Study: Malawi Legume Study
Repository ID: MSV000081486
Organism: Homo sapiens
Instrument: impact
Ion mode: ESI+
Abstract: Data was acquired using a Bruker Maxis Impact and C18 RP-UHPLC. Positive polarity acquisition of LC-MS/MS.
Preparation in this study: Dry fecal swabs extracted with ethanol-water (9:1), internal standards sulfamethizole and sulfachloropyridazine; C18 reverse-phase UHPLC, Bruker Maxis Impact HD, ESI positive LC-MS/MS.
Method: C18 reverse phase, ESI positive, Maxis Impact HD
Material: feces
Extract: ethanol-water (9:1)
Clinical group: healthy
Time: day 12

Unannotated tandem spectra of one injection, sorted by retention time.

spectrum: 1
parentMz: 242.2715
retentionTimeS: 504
ms2:
  85.106: 100.0
  174.086: 40.0
  185.138: 41.6
  201.170: 55.4
  202.895: 26.2

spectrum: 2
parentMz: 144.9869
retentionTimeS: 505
ms2:
  117.965: 3.9
  121.970: 100.0
  122.973: 6.5
  123.970: 4.5
  131.968: 12.1
  144.985: 35.2

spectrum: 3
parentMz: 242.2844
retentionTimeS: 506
ms2:
  132.973: 8.5
  184.892: 5.7
  226.095: 5.3
  233.909: 6.0
  242.287: 100.0

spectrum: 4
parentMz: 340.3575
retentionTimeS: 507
ms2:
  83.084: 6.9
  85.106: 6.9
  88.079: 9.9
  135.007: 6.9
  182.098: 6.1
  184.075: 8.5
  248.240: 8.0
  317.100: 8.0
  338.102: 7.5
  340.356: 100.0

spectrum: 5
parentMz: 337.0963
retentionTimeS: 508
ms2:
  80.951: 47.6
  88.083: 57.1
  142.131: 69.0
  149.135: 50.0
  190.906: 57.1
  253.213: 100.0
  265.135: 45.2
  270.135: 85.7
  291.243: 47.6
  321.314: 88.1

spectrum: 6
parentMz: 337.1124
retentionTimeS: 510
ms2:
  83.092: 100.0
  150.073: 72.4
  162.898: 65.5
  170.108: 65.5
  225.110: 58.6
  292.209: 58.6
  308.865: 75.8
  308.886: 93.1

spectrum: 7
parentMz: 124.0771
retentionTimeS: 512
ms2:
  90.861: 69.1
  107.065: 100.0
  115.967: 29.1
  116.972: 45.4

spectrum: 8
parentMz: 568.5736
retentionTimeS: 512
ms2:
  252.271: 6.5
  264.271: 3.6
  270.281: 6.9
  282.281: 36.1
  283.280: 4.1
  300.292: 51.6
  301.291: 6.8
  312.330: 7.0
  566.550: 11.0
  568.567: 100.0

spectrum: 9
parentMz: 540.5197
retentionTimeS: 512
ms2:
  252.269: 18.3
  270.283: 18.7
  282.282: 57.6
  283.283: 19.9
  284.297: 14.1
  300.246: 7.3
  300.291: 100.0
  301.294: 17.0
  302.293: 7.9
  537.862: 6.9

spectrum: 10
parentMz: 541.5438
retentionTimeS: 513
ms2:
  184.886: 11.1
  264.272: 13.2
  282.279: 46.7
  283.286: 35.1
  284.292: 14.4
  300.260: 11.1
  300.292: 100.0
  301.295: 17.9
  370.347: 8.5
  541.542: 87.5

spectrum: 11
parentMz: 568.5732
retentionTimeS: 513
ms2:
  264.268: 5.3
  270.281: 2.8
  282.281: 16.8
  283.280: 5.3
  298.278: 2.6
  300.291: 42.6
  301.297: 7.0
  312.327: 2.4
  566.551: 12.4
  568.567: 100.0

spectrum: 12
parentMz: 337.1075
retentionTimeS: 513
ms2:
  111.122: 7.3
  135.121: 7.3
  193.079: 5.1
  205.203: 6.2
  255.151: 7.1
  310.911: 5.9
  321.316: 4.5
  335.192: 5.1
  335.224: 5.9
  337.108: 100.0

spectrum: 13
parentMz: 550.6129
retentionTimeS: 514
ms2:
  82.080: 35.8
  91.041: 38.9
  217.081: 31.6
  282.277: 81.1
  298.356: 53.7
  299.364: 33.7
  300.287: 36.8
  376.382: 67.4
  548.343: 36.8
  548.406: 100.0

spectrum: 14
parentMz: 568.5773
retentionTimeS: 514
ms2:
  252.274: 8.0
  264.270: 7.6
  270.278: 5.5
  282.277: 30.4
  283.280: 6.0
  300.252: 4.3
  300.290: 100.0
  301.295: 20.4
  312.326: 15.0
  566.551: 24.9

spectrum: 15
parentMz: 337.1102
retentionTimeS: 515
ms2:
  82.949: 15.0
  159.934: 11.0
  184.078: 7.0
  184.886: 6.3
  211.794: 8.0
  256.275: 7.7
  266.262: 6.7
  269.259: 7.3
  290.892: 7.7
  337.106: 100.0

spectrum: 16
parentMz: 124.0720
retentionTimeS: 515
ms2:
  83.064: 100.0
  108.046: 47.9

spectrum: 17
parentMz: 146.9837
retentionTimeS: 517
ms2:
  121.968: 9.3
  123.969: 100.0
  146.987: 19.1

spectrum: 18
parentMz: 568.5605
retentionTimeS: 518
ms2:
  252.271: 4.9
  270.279: 3.7
  282.280: 28.3
  283.282: 3.9
  298.277: 2.8
  300.290: 46.6
  301.291: 7.4
  312.333: 4.4
  566.544: 9.3
  568.567: 100.0

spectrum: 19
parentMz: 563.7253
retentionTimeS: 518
ms2:
  184.891: 11.3
  240.119: 9.3
  264.270: 18.6
  270.282: 14.1
  280.266: 13.8
  282.279: 47.9
  300.290: 100.0
  526.356: 9.9
  550.556: 13.8
  561.535: 9.9

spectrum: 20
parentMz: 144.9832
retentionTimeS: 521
ms2:
  86.104: 3.6
  121.970: 100.0
  123.973: 4.3
  124.017: 2.8
  131.965: 16.2
  133.964: 3.5
  144.984: 12.9

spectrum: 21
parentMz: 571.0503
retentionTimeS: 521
ms2:
  200.958: 3.4
  264.272: 3.1
  270.279: 3.4
  282.280: 23.4
  283.286: 2.8
  300.291: 48.5
  301.296: 12.7
  312.328: 6.4
  568.567: 100.0
  571.053: 7.1

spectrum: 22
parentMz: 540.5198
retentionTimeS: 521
ms2:
  255.291: 22.1
  264.271: 34.3
  270.283: 20.7
  282.280: 93.4
  283.286: 25.4
  300.293: 100.0
  301.297: 41.3
  302.295: 23.5
  404.927: 21.6
  522.519: 19.7

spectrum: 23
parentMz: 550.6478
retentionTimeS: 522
ms2:
  185.119: 19.7
  282.275: 19.7
  296.333: 25.4
  298.349: 100.0
  300.290: 43.4
  343.220: 17.3
  376.397: 30.7
  474.041: 20.2
  548.206: 17.9
  548.407: 65.9

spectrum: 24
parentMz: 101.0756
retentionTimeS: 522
ms2:
  98.004: 9.7
  99.011: 13.8
  101.077: 100.0

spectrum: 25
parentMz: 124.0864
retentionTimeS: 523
ms2:
  83.065: 100.0
  84.085: 40.0
  107.065: 24.3

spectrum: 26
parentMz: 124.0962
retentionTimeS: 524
ms2:
  83.066: 100.0
  107.065: 85.7
  121.091: 61.9

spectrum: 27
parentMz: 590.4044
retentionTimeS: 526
ms2:
  167.058: 8.1
  168.071: 9.7
  184.090: 8.1
  184.895: 13.6
  264.271: 24.2
  282.285: 12.2
  587.546: 100.0
  588.403: 9.3
  588.564: 13.6
  590.397: 23.5

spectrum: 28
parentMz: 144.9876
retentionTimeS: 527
ms2:
  121.941: 2.1
  121.969: 100.0
  122.970: 4.9
  123.961: 7.0
  131.921: 3.2
  131.964: 15.9
  144.986: 25.4

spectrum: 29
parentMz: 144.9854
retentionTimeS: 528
ms2:
  103.946: 4.6
  114.960: 2.1
  121.903: 2.3
  121.969: 100.0
  123.968: 6.6
  129.031: 2.3
  131.964: 11.7
  144.985: 20.6

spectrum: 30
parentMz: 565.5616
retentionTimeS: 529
ms2:
  252.273: 10.9
  254.288: 10.0
  264.271: 14.5
  282.280: 100.0
  283.284: 13.3
  300.291: 79.3
  301.293: 16.6
  310.314: 41.9
  312.323: 15.9
  565.568: 53.6

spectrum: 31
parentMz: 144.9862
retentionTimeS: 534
ms2:
  121.970: 100.0
  122.948: 2.7
  123.968: 6.6
  131.967: 18.3
  144.985: 23.3

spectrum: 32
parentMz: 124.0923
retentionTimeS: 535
ms2:
  107.064: 1.1
  116.977: 1.4
  122.021: 1.1
  124.092: 100.0

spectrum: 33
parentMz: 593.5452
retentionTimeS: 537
ms2:
  236.238: 42.5
  263.236: 54.4
  264.270: 100.0
  265.247: 25.7
  309.279: 45.9
  313.282: 25.0
  341.269: 21.6
  576.573: 95.2
  590.398: 19.2
  590.557: 24.0

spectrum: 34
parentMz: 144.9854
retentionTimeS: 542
ms2:
  117.985: 2.4
  121.970: 100.0
  123.968: 5.3
  127.985: 2.2
  131.965: 14.3
  144.985: 22.1

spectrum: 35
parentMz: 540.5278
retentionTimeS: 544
ms2:
  108.028: 7.6
  264.272: 12.4
  270.283: 14.6
  282.281: 35.6
  283.286: 9.4
  284.297: 17.3
  300.292: 78.2
  301.299: 6.8
  537.538: 8.1
  540.533: 100.0

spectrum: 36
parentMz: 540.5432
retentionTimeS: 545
ms2:
  211.213: 5.2
  265.252: 6.1
  273.260: 5.1
  282.284: 26.5
  283.281: 10.3
  284.308: 8.2
  300.289: 60.1
  301.287: 8.9
  538.530: 4.3
  540.536: 100.0

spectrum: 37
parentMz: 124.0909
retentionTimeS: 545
ms2:
  83.060: 1.3
  84.062: 1.1
  115.966: 0.8
  124.091: 100.0

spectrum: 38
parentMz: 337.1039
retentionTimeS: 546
ms2:
  80.946: 4.6
  97.105: 3.6
  156.141: 4.2
  169.037: 3.0
  176.118: 2.7
  200.954: 3.0
  267.037: 3.9
  283.155: 2.9
  335.196: 5.0
  337.105: 100.0

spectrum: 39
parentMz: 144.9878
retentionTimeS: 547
ms2:
  117.987: 2.3
  121.944: 2.2
  121.970: 100.0
  122.975: 2.2
  123.967: 7.0
  131.966: 12.2
  144.985: 33.6

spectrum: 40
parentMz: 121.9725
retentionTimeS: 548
ms2:
  80.936: 3.8
  121.970: 100.0

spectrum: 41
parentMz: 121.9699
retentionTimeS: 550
ms2:
  83.068: 9.8
  104.056: 7.4
  106.076: 10.8
  121.970: 100.0

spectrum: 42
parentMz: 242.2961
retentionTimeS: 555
ms2:
  136.182: 58.6
  189.814: 72.4
  196.974: 100.0
  199.104: 69.0
  200.120: 62.1
  203.097: 75.9

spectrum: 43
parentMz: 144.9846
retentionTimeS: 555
ms2:
  121.946: 2.7
  121.969: 100.0
  131.965: 13.6
  144.985: 33.2

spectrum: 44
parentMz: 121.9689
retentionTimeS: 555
ms2:
  121.969: 100.0

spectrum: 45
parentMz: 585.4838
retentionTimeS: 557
ms2:
  93.069: 14.2
  226.950: 12.3
  315.097: 13.2
  582.367: 17.3
  582.875: 16.4
  583.270: 20.5
  583.395: 15.5
  583.591: 21.9
  583.904: 21.5
  585.481: 100.0

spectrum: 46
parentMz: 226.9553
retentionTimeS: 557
ms2:
  90.981: 100.0
  128.969: 4.3
  158.968: 45.3
  160.064: 4.0
  179.979: 4.7
  184.985: 14.6
  210.095: 3.8

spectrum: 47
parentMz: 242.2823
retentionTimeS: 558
ms2:
  107.972: 88.5
  177.169: 69.2
  210.893: 100.0

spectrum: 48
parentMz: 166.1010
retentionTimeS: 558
ms2:
  82.070: 10.7
  83.064: 8.0
  85.044: 6.8
  85.082: 6.8
  107.064: 6.8
  120.086: 20.9
  124.091: 70.3
  125.074: 9.2
  148.086: 15.3
  166.101: 100.0

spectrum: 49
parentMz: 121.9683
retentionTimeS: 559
ms2:
  80.932: 5.6
  105.073: 6.1
  121.969: 100.0

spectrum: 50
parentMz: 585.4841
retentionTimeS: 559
ms2:
  313.309: 8.9
  346.246: 9.8
  383.123: 9.5
  446.328: 10.1
  548.942: 11.6
  582.296: 8.6
  582.373: 14.6
  582.586: 17.0
  583.385: 16.4
  585.483: 100.0

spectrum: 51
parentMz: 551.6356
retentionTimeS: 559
ms2:
  81.063: 6.7
  177.109: 10.1
  278.285: 6.5
  296.329: 15.4
  298.296: 7.7
  298.346: 25.5
  308.329: 6.7
  317.201: 7.0
  465.005: 9.6
  551.637: 100.0

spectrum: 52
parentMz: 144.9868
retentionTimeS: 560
ms2:
  121.970: 100.0
  122.967: 3.9
  123.968: 4.0
  131.966: 11.6
  144.986: 19.6

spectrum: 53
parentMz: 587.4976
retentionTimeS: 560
ms2:
  189.109: 9.3
  216.925: 10.0
  249.254: 10.4
  293.217: 11.2
  300.290: 9.7
  545.046: 11.9
  584.186: 19.3
  584.489: 14.1
  584.527: 16.0
  585.488: 100.0

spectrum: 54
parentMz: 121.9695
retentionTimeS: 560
ms2:
  96.954: 8.3
  105.051: 8.3
  105.960: 6.9
  121.969: 100.0

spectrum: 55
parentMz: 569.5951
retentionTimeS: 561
ms2:
  280.266: 10.1
  282.283: 30.9
  283.280: 8.7
  298.285: 11.8
  300.290: 100.0
  301.295: 15.5
  312.325: 18.2
  550.557: 9.4
  566.548: 26.0
  567.548: 15.3

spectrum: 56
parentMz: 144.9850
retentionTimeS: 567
ms2:
  121.970: 100.0
  123.971: 4.2
  131.967: 10.2
  144.985: 26.6

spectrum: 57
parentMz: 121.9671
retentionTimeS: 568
ms2:
  95.957: 9.8
  107.072: 7.5
  121.967: 100.0

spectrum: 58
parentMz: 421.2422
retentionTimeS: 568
ms2:
  121.064: 63.4
  146.986: 63.4
  155.009: 78.1
  219.142: 78.1
  293.210: 95.2
  321.151: 73.2
  351.010: 95.2
  374.169: 82.9
  419.279: 100.0
  419.393: 78.1

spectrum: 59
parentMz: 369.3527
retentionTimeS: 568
ms2:
  95.093: 7.7
  97.105: 8.5
  135.118: 9.4
  137.134: 8.0
  147.121: 32.8
  149.138: 7.6
  161.135: 16.2
  175.153: 11.2
  257.236: 9.5
  369.355: 100.0

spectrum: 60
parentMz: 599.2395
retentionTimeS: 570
ms2:
  146.916: 60.1
  162.913: 42.7
  184.888: 29.8
  226.951: 33.7
  230.901: 56.2
  232.912: 100.0
  313.275: 62.9
  341.273: 31.5
  549.266: 34.8
  596.532: 51.1
